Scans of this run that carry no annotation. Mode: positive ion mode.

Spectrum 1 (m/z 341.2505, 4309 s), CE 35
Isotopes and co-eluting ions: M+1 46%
strong (>30%): 325.322
medium (5-30%): 307.235

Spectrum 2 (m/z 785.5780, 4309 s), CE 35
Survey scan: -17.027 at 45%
strong (>30%): 241.195 294.020 337.291 447.210 513.299 522.325 655.202 661.183 662.281 711.269 739.028 765.964 767.279 768.015
medium (5-30%): 415.453 507.336 539.409 684.634

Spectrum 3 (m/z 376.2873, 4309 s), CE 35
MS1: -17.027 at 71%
strong (>30%): 275.764 358.413 359.307
medium (5-30%): 122.129 199.064 215.967 252.715 303.226 313.275 325.945 330.033 333.260 335.039 341.245 355.029 357.739 361.894 362.981

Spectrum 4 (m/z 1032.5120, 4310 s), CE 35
strong (>30%): 723.423 870.365
medium (5-30%): 852.360 885.257
weak (<5%): 705.461 795.446 1014.520

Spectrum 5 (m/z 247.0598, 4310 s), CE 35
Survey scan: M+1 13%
strong (>30%): 232.044

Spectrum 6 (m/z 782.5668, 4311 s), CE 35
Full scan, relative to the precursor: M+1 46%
strong (>30%): 400.380 502.610 503.385 504.614 520.329 522.092 558.960 566.145 601.427 612.492 622.447 735.896 766.358
medium (5-30%): 299.183 401.325 403.325 539.214 557.177

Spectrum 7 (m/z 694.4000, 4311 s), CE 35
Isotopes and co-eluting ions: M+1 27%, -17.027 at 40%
strong (>30%): 317.146 423.271 450.334 453.389 454.078 481.587 502.504 533.056 566.942 582.374 592.533 595.606 596.438 605.137 623.311 659.463 675.856 676.566

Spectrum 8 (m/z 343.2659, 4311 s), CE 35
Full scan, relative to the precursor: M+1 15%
strong (>30%): 325.317
medium (5-30%): 314.370
weak (<5%): 307.303

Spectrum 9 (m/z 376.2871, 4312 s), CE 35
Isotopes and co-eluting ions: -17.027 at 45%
strong (>30%): 334.845 348.221 358.354 359.202
medium (5-30%): 171.099 205.152 206.220 216.107 260.851 267.757 268.984 274.244 276.263 301.940 316.372 330.265 357.251 367.387

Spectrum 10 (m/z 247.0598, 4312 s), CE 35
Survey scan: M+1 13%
strong (>30%): 232.008

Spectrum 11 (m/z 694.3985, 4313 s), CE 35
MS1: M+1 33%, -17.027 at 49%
strong (>30%): 353.273 453.307 454.240 481.301 497.361 514.521 659.173 676.044
medium (5-30%): 271.254 446.237 562.549 578.317 595.520 608.238 634.718 651.379 662.028 676.846

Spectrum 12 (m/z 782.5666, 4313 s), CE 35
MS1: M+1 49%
strong (>30%): 271.187 404.309 502.490 503.583 519.116 520.432 521.432 651.691 652.310 766.496 767.401
medium (5-30%): 491.385 607.752 640.369 687.056 729.982 748.224 757.245

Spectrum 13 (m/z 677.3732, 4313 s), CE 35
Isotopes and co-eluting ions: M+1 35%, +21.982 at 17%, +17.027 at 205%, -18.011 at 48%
strong (>30%): 247.164 295.365 363.034 411.100 423.138 433.319 505.172 589.617 638.277 641.220 658.485 659.604
medium (5-30%): 257.217 431.194 465.557 474.573 587.465 629.749

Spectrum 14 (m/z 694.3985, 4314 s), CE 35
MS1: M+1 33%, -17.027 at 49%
strong (>30%): 597.495 676.764 677.575
medium (5-30%): 261.205 292.307 315.161 391.154 443.014 449.314 454.191 454.980 498.330 529.113 563.160 566.768 583.520 618.462 659.834

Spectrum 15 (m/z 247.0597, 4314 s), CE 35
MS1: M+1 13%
strong (>30%): 231.989

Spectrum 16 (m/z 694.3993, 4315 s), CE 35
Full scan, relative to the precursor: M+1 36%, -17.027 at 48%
strong (>30%): 353.237 453.296 481.308 497.288 596.652 659.348 676.050
medium (5-30%): 281.223 335.358 351.978 482.453 483.322 515.398 565.262 590.321 613.542 650.492 676.983

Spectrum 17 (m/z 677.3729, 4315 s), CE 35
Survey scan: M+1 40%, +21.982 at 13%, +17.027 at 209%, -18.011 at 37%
strong (>30%): 293.090 303.183 371.109 423.236 424.105 446.858 462.870 467.303 479.509 529.559 545.223 564.068 568.898 590.636 591.629 603.442 617.893 645.400

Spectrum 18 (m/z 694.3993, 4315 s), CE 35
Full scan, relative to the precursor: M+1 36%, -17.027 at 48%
strong (>30%): 597.406 677.539
medium (5-30%): 271.016 323.267 442.431 465.071 498.548 501.312 505.541 507.750 521.269 549.294 613.222 635.225 651.165 659.878 660.523 685.719

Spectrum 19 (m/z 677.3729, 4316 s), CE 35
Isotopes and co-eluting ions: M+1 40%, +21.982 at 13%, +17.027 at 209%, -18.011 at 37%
strong (>30%): 500.948 542.290 596.937 625.341 660.303
medium (5-30%): 302.202 391.428 423.220 443.021 451.502 462.035 476.333 499.469 505.496 600.206 618.637 619.751 646.843

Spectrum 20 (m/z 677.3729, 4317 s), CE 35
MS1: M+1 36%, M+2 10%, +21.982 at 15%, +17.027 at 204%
strong (>30%): 465.447 515.309 603.225 617.687 632.726 641.286 659.413
medium (5-30%): 453.411 467.280 497.151 530.891 561.824 598.926 601.526 605.806 613.241 642.430 660.538

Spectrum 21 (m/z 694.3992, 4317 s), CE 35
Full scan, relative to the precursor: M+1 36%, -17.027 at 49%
strong (>30%): 597.593
medium (5-30%): 335.179 340.371 354.399 381.320 498.464 505.560 532.646 550.422 561.497 565.361 577.522 636.126 643.320 652.601 660.679 676.489 677.421

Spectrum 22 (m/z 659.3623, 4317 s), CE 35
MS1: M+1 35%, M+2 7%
strong (>30%): 335.229 369.386 443.303 461.380 479.334
medium (5-30%): 261.231 303.262 315.321 327.233 333.169 341.373 351.380 377.327 387.255 419.337 425.493 497.219 641.330

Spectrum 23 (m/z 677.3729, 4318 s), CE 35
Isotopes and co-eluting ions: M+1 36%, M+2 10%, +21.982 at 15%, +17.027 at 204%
strong (>30%): 363.254 431.047 481.446 618.399 625.560 642.265 645.688 659.753 660.457
medium (5-30%): 231.920 425.998 465.303 488.414 490.268 496.174 589.904 600.447 634.671

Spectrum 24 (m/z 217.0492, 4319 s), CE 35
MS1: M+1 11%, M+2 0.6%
strong (>30%): 201.953
medium (5-30%): 173.101

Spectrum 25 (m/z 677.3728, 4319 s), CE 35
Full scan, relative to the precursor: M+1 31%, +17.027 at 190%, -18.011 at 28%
strong (>30%): 432.344 451.454 462.961 465.519 511.332 525.152 530.443 536.583 538.813 562.571 616.438 625.310 660.193 661.075
medium (5-30%): 257.068 309.111 524.452 567.215

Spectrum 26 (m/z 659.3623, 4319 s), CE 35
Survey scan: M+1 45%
strong (>30%): 335.309 351.296 369.268 377.302 443.355 461.319 479.228 497.285
medium (5-30%): 243.245 261.186 303.349 333.254 341.264 387.314 405.363 419.315 425.381 641.187

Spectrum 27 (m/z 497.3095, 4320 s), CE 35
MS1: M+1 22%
strong (>30%): 335.241 443.367 479.258
medium (5-30%): 159.061 187.094 243.288 259.259 261.183 303.352 315.293 317.365 327.299 333.266 351.318 369.309 389.430 405.282 461.309

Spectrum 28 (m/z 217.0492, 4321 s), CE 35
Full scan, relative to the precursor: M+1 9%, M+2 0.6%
strong (>30%): 202.003
medium (5-30%): 173.008

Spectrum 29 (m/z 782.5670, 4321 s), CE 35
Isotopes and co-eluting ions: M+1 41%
strong (>30%): 502.503 520.277
medium (5-30%): 619.854
weak (<5%): 307.281 316.129 409.501 474.308 511.313 565.246 643.164 655.031 690.138

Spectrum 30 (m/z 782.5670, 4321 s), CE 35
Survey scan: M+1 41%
strong (>30%): 403.201 502.358 520.359
medium (5-30%): 503.375 521.441 535.137 565.172 585.509 651.058 697.096 765.136 767.503
weak (<5%): 271.234 284.186 309.379 453.328 606.967

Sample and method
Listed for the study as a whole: Petroselinum crispum, blank sample
Instrument: LTQ-FT (Thermo Fisher Scientific)
Run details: organism: Petroselinum crispum; tissue: shoot; cultivar: Paramount; treatment: greenhouse grown, 34S labeled
Dataset: LC-MS analysis of parsley
Repository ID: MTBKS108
